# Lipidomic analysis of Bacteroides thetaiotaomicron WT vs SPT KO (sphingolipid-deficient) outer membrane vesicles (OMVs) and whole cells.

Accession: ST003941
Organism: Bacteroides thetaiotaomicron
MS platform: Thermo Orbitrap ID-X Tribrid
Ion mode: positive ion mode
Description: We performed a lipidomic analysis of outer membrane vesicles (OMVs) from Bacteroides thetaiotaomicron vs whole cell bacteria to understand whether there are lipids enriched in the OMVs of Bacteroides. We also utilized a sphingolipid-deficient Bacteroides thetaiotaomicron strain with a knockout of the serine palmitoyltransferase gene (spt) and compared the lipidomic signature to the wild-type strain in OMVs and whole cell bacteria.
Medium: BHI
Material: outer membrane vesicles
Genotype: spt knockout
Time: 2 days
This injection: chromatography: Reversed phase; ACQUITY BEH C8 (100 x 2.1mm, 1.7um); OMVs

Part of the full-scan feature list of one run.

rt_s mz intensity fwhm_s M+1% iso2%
381 391.213 6.1e5 3 22 -
384 594.507 7.8e6 3 39 8
384 572.525 2.6e6 3 38 6
385 312.326 8.7e5 3 23 -
387 606.507 1.8e6 4 40 7
387 584.525 6.8e5 3 42 7
387 549.413 5.9e5 4 33 5
389 709.549 1.3e6 3 40 9
392 546.488 9.6e5 3 36 9
393 376.298 6.1e5 3 - -
393 338.342 1.7e8 3 24 3
393 360.324 5.1e7 3 23 2
393 675.676 4.9e7 2 49 11
393 697.658 1.2e7 3 45 11
393 321.315 8.3e6 3 22 2
393 303.305 1.5e6 3 28 -
393 422.294 5.2e5 3 32 -
393 268.264 4.5e5 3 - -
395 778.632 3.1e6 5 60 15
396 622.444 2.1e7 3 36 7
396 644.426 1.2e6 2 31 6
398 608.523 3.5e6 4 38 7
398 586.541 1.5e6 3 41 7
398 535.397 7.9e5 4 35 6
401 293.175 4.6e5 9 - -
403 419.316 1.5e7 13 29 4
403 854.651 4.7e5 7 52 19
404 441.298 1.6e7 15 29 4
404 859.606 6.2e6 8 57 17
404 457.272 8.0e5 16 29 -
404 621.311 7.3e5 3 35 10
405 638.337 4.7e5 3 35 8
405 643.293 4.4e5 3 34 6
415 455.313 2.6e6 10 30 4
415 433.331 1.7e6 10 29 5
418 563.428 7.0e5 6 34 6
420 770.518 8.8e5 3 46 12
420 549.413 1.1e6 6 32 4
423 577.444 3.9e6 3 36 6
423 572.489 1.7e6 3 34 6
423 537.452 4.9e5 3 39 9
424 822.503 9.4e5 3 49 12
424 817.548 5.0e5 3 65 15
427 340.357 4.8e6 3 24 2
427 362.339 1.6e6 3 22 2
428 503.302 8.7e5 15 30 9
429 608.429 1.2e6 7 34 6
431 505.329 5.6e5 3 34 7
432 469.329 5.3e5 11 30 -
433 447.347 4.3e5 11 31 -
433 489.334 3.3e6 3 32 8
433 366.373 3.0e6 3 26 3
433 449.342 2.8e6 3 32 5
433 388.355 1.1e6 3 26 4
433 670.468 5.4e5 3 47 10
435 801.553 4.4e6 3 51 14
435 806.509 2.9e6 3 51 13
436 784.534 4.7e6 6 45 11
436 822.482 1.4e6 3 46 14
438 563.428 2.0e6 9 35 6
438 558.473 4.3e5 6 36 -
440 591.460 6.1e5 8 37 8
442 553.390 5.1e5 3 37 5
443 491.350 6.9e5 7 36 6
446 622.444 1.0e7 3 38 7
446 651.507 5.3e6 3 36 8
446 644.426 7.6e5 3 35 8
446 673.489 4.8e5 3 37 9
448 493.386 2.4e6 5 29 5
449 798.549 8.5e6 7 - -
449 605.475 5.1e5 5 36 8
449 551.428 5.9e5 4 35 -
450 509.456 4.5e5 4 37 7
452 799.553 3.8e6 7 26 -
452 836.496 1.0e6 7 44 10
452 820.531 9.7e5 7 - -
453 613.479 6.1e5 6 36 8
454 531.408 4.1e5 3 33 -
454 550.481 3.8e6 3 35 6
454 528.499 1.7e6 3 32 6
456 577.444 7.4e5 8 35 8
458 481.473 1.3e6 3 32 4
460 526.447 8.7e5 4 31 6
461 565.444 8.3e5 4 38 7
461 619.491 4.4e5 7 36 -
462 703.470 7.3e5 3 35 7
462 608.523 5.8e5 3 40 8
462 771.458 5.2e5 7 44 11
462 749.476 4.9e5 3 41 9
463 665.523 2.1e7 3 39 8
463 687.505 2.4e6 3 39 8
463 873.555 8.4e5 3 52 18
463 709.487 4.6e5 7 39 -
463 636.460 1.3e7 3 37 8
463 658.442 1.3e6 3 36 7
463 495.441 4.4e5 3 36 -
463 468.413 4.8e5 6 16 -
465 507.402 5.3e6 7 32 6
465 467.410 1.7e6 6 - -
465 502.447 1.1e6 5 33 -
465 991.815 6.4e5 4 71 27
465 812.565 1.2e7 4 47 13
465 834.547 1.4e6 4 45 12
465 850.512 1.2e6 3 48 13
466 523.472 5.6e5 4 33 5
466 800.529 4.4e5 4 41 -
467 1048.909 9.6e5 3 86 24
467 368.389 6.5e5 3 24 -
469 627.494 2.0e6 6 35 7
470 564.496 1.1e7 7 37 6
470 542.514 6.9e6 3 37 7
470 982.805 9.2e5 4 63 23
471 1106.004 2.0e6 3 78 29
471 652.515 9.3e5 3 42 7
475 533.418 6.3e5 6 34 7
475 581.421 7.6e5 3 41 6
475 723.503 6.7e5 7 39 -
475 763.491 6.4e5 7 42 11
476 785.473 7.5e5 7 37 -
476 887.571 5.0e5 5 52 19
476 540.462 1.5e6 6 32 5
477 826.581 3.1e6 3 48 12
477 449.342 6.1e5 3 34 -
478 701.521 3.6e6 3 36 8
478 672.458 1.3e6 4 35 8
478 717.486 1.1e6 7 37 -
478 509.457 4.3e5 4 - -
479 679.539 2.6e7 6 42 9
479 650.476 1.4e7 4 39 9
479 698.512 4.7e5 3 96 -
479 1134.035 2.3e6 2 80 31
480 1076.941 4.3e6 6 72 27
481 537.392 7.4e5 3 30 6
481 522.597 5.9e5 3 36 7
481 521.418 1.3e7 6 33 6
481 1019.846 6.2e6 2 66 23
481 516.462 5.8e6 3 32 5
481 481.425 5.6e6 6 32 5
481 285.242 1.7e6 3 18 -
481 271.227 1.4e6 3 15 -
481 939.726 9.0e5 4 63 20
481 499.436 6.5e5 3 36 7
481 663.492 8.3e5 3 43 8
481 658.537 5.2e5 3 41 8
482 641.510 5.4e6 3 40 8
482 679.457 4.8e5 3 43 9
486 611.500 4.4e5 3 35 7
486 556.530 1.1e7 6 38 7
487 578.512 1.4e7 7 38 8
487 1134.035 3.6e6 2 76 28
487 996.821 8.7e5 7 64 24
491 693.554 2.5e7 4 42 10
491 715.536 3.1e6 3 40 9
491 547.433 2.5e6 4 32 6
491 542.478 7.6e5 3 39 7
491 799.489 7.4e5 4 47 10
491 777.507 6.3e5 4 44 13
491 737.518 6.0e5 4 44 13
491 723.519 5.1e5 2 69 -
491 712.528 4.6e5 3 99 -
491 509.504 1.5e7 3 35 6
491 731.501 1.1e6 3 38 7
491 567.557 8.8e5 3 34 7
491 532.489 6.3e5 4 17 -
492 901.586 9.3e5 3 51 15
492 554.478 3.0e6 3 34 7
492 576.460 4.6e5 4 36 -
493 664.491 1.9e7 3 39 9
493 686.473 1.4e6 3 39 9
493 702.438 5.3e5 3 37 11
493 770.426 4.9e5 3 42 10
493 523.472 4.3e5 3 38 -
493 1090.956 4.2e5 5 69 33
494 655.526 1.3e6 3 43 9
495 495.441 5.6e6 6 36 6
497 535.433 1.4e7 7 34 6
497 1047.878 4.4e6 3 70 23
497 299.258 1.8e6 3 18 2
497 953.742 8.4e5 7 58 20
497 551.407 6.0e5 7 33 6
498 530.478 6.3e6 3 35 7
498 271.227 1.3e6 3 17 -
498 513.451 6.7e5 3 33 6
498 1104.972 4.4e6 3 75 26
498 570.546 1.3e7 3 39 7
498 1162.067 1.9e6 2 73 32
499 592.528 1.2e7 4 39 7
499 1010.837 5.9e5 4 74 23
499 536.166 1.8e6 3 38 22
501 497.397 4.5e5 3 36 5
502 707.570 4.7e6 4 42 9
504 568.494 3.0e6 3 38 7
506 561.449 9.6e5 7 34 7
507 523.520 2.5e6 3 34 6
507 545.502 6.6e5 3 40 7
507 550.629 4.4e6 3 43 8
507 690.507 6.6e5 3 40 9
509 678.507 1.2e7 3 40 9
509 700.489 9.4e5 3 42 9
509 716.454 4.3e5 3 37 10
510 606.543 5.4e6 3 39 8
510 584.561 3.8e6 3 38 8
510 1133.003 1.4e6 3 69 28
511 967.758 5.7e5 4 74 24
511 1075.909 2.3e6 4 74 26
511 565.423 5.9e5 6 35 5
512 549.449 1.9e7 6 36 7
513 299.258 1.5e6 3 18 -
513 285.242 1.3e6 3 19 -
513 544.494 1.8e7 3 36 7
513 509.457 1.1e7 5 34 6
513 527.467 1.6e6 3 33 6
513 923.689 8.1e5 6 75 29
514 451.357 2.3e7 4 41 6
514 473.339 5.3e6 6 33 5
514 313.274 3.5e6 3 19 2
514 271.227 2.3e6 3 16 -
515 515.413 1.6e6 3 32 6
515 532.440 1.2e6 3 32 5
516 537.395 6.6e5 4 27 5
519 535.472 5.2e5 5 36 -
521 575.465 3.2e6 3 32 9
521 575.341 4.5e5 7 - -
521 570.509 1.3e6 3 40 7
522 537.535 1.8e8 3 39 7
522 559.517 3.7e7 3 36 7
522 1074.063 1.3e7 2 70 25
522 595.589 6.2e6 3 36 8
522 1096.045 4.7e6 2 82 29
522 282.280 8.2e5 2 20 -
522 977.826 6.1e5 3 79 33
522 575.491 6.7e5 3 43 -
523 1099.993 9.1e5 4 71 32
526 523.472 4.7e6 7 36 -
526 327.289 6.7e5 3 18 -
526 609.486 4.5e5 3 45 10
527 563.465 1.8e7 7 38 7
527 558.510 8.7e6 4 - -
527 1103.940 3.8e6 4 72 27
527 299.258 2.1e6 3 17 1
527 981.773 8.8e5 6 65 23
527 541.483 5.9e5 4 43 8
527 579.439 6.6e5 6 - -
528 754.620 6.8e5 3 50 15
533 563.551 9.7e5 9 41 8
534 663.517 1.8e6 4 43 10
535 780.635 8.5e5 3 55 14
536 574.536 8.7e5 4 18 3
537 551.551 8.0e6 4 39 7
539 589.480 1.2e6 6 39 8
539 584.525 5.0e5 4 - -
539 537.488 6.1e6 5 36 6
542 577.480 1.9e7 6 38 7
542 572.525 1.2e7 3 38 7
542 1131.972 5.6e6 3 75 28
542 313.274 1.9e6 3 18 2
542 299.258 1.7e6 3 23 2
542 995.789 9.9e5 6 71 26
542 555.499 8.7e5 3 31 6
542 593.454 7.6e5 6 36 6
542 610.184 3.2e6 3 56 33
547 615.496 8.7e5 4 39 8
550 1005.857 9.5e5 3 - -
550 603.496 4.6e5 4 - -
550 603.523 1.0e6 3 41 -
550 565.566 3.1e8 3 40 8
550 587.548 5.0e7 3 40 8
550 1130.126 3.6e7 2 79 31
550 1152.108 1.5e7 2 79 33
550 623.620 8.2e6 3 41 10
550 566.543 8.8e5 3 - -
550 310.311 7.5e5 3 25 -
550 282.280 5.8e5 3 25 -
550 649.519 4.9e5 2 - -
551 551.504 3.3e6 5 37 7
551 1156.055 1.9e6 4 71 34
551 1006.860 6.8e5 3 31 -
552 1118.019 9.5e5 3 77 33
553 548.504 2.8e7 3 40 8
553 591.496 1.0e7 5 39 7
553 553.459 9.2e6 5 40 7
553 586.541 7.3e6 3 - -
553 475.415 6.3e6 3 33 6
553 419.352 2.6e6 3 28 4
553 1121.966 2.1e6 3 71 30
553 1160.003 1.2e6 3 75 31
553 327.289 1.1e6 3 22 -
553 531.477 9.4e5 3 39 8
553 299.258 9.2e5 3 18 -
554 569.433 8.4e5 7 38 8
556 663.454 1.9e7 3 46 10
556 680.480 4.1e6 3 45 12
556 721.507 9.0e5 3 52 13
556 1253.943 6.8e5 3 90 40
556 1228.013 4.8e5 3 94 42
556 685.436 4.6e6 3 45 10
560 591.582 9.7e5 8 40 -
560 691.549 2.4e6 4 42 10
560 686.593 4.5e5 4 43 11
562 617.388 9.1e5 17 42 12
564 579.582 7.4e6 3 40 9
564 601.564 2.3e6 3 35 8
566 617.512 1.5e6 4 39 8
566 612.556 6.2e5 3 50 -
566 565.519 9.4e5 5 37 8
569 605.512 5.7e6 5 40 8
569 600.557 2.2e6 4 - -
573 643.527 6.4e5 4 43 11
576 1033.888 6.9e5 3 78 28
576 593.598 1.7e8 3 44 9
576 615.580 3.8e7 3 43 8
576 1186.188 1.3e7 2 84 33
576 1208.170 5.7e6 2 83 34
576 651.651 4.3e6 3 39 9
576 631.554 6.5e5 3 41 -
576 310.311 5.7e5 2 18 -
576 594.573 4.3e5 3 - -
578 684.203 2.5e6 3 59 42
578 619.527 1.5e6 7 37 8
578 614.572 5.7e5 5 - -
580 679.431 2.3e6 3 47 9
580 701.413 1.9e6 3 47 9
584 719.580 1.0e6 4 46 12
588 607.614 9.0e5 3 41 10
590 645.543 8.8e5 4 48 9
596 963.874 1.4e6 3 164 -
600 621.629 3.8e6 3 43 9
600 643.611 1.2e6 3 41 10
603 647.459 5.5e6 3 47 10
603 669.441 9.8e5 3 41 10
603 685.415 4.4e5 3 46 10
611 758.222 1.8e6 3 66 49
614 666.525 4.0e6 3 52 14
615 671.480 8.0e6 3 50 12
615 649.498 1.4e6 3 55 15
615 687.454 5.7e5 3 58 11
621 718.669 5.7e5 3 49 12
638 555.511 8.8e5 3 32 8
638 533.529 4.4e5 3 33 7
638 550.556 4.4e5 3 36 8
641 832.241 1.4e6 3 79 52
660 583.543 4.2e5 4 44 10
662 330.337 5.7e5 48 - -
663 771.648 5.7e5 4 51 14
663 766.692 4.6e5 4 58 15
670 906.260 1.2e6 3 89 70
671 797.663 8.4e5 4 51 16
671 792.708 7.4e5 4 51 14
672 785.663 7.9e5 4 49 13
672 780.708 6.4e5 4 58 18
675 773.663 5.6e5 5 44 15
675 768.708 4.6e5 5 55 16
678 823.679 5.2e5 4 54 -
679 818.724 4.2e5 5 63 21
680 806.724 8.4e5 4 49 15
680 811.679 9.0e5 4 57 19
682 799.679 1.4e6 4 52 16
682 794.724 1.3e6 4 53 17
683 787.679 6.8e5 4 56 -
683 782.724 6.5e5 4 53 -
689 825.695 1.4e6 4 55 16
689 820.739 1.3e6 4 56 16
690 813.695 1.4e6 4 59 17
690 808.739 1.2e6 5 57 17
692 801.695 1.1e6 4 58 15
692 796.739 1.0e6 3 52 15
695 851.710 6.6e5 6 49 18
695 846.755 5.6e5 8 54 15
696 839.710 9.9e5 5 56 18
696 834.755 8.5e5 5 60 19
697 980.278 1.1e6 3 95 86
699 827.710 1.7e6 4 55 16
699 822.755 1.6e6 4 57 15
699 929.778 7.0e5 4 62 22
701 815.710 8.2e5 4 59 15
701 810.755 7.6e5 4 65 22
705 853.726 1.2e6 5 56 16
705 848.771 9.4e5 6 63 19
706 1230.958 7.4e5 12 75 35
707 841.726 9.9e5 5 55 18
707 874.786 5.0e5 7 61 22
708 836.771 8.6e5 5 58 19
708 879.742 5.7e5 7 59 22
710 829.726 1.7e6 3 55 16
710 824.771 1.7e6 3 57 17
711 214.918 5.7e5 40 - -
712 905.757 5.1e5 3 60 22
713 867.741 4.5e5 6 62 21
716 855.742 9.3e5 4 58 19
716 850.786 9.2e5 5 54 16
716 957.810 5.1e5 5 62 24
717 641.964 8.0e5 14 78 -
720 843.742 4.1e5 5 47 17
720 1244.973 1.6e6 13 75 31
721 876.802 7.7e5 5 55 20
721 881.757 7.5e5 5 58 22
725 1054.297 1.1e6 3 96 89
726 907.773 8.1e5 3 66 21
726 902.818 7.8e5 3 63 23
730 852.802 1.1e6 3 57 16
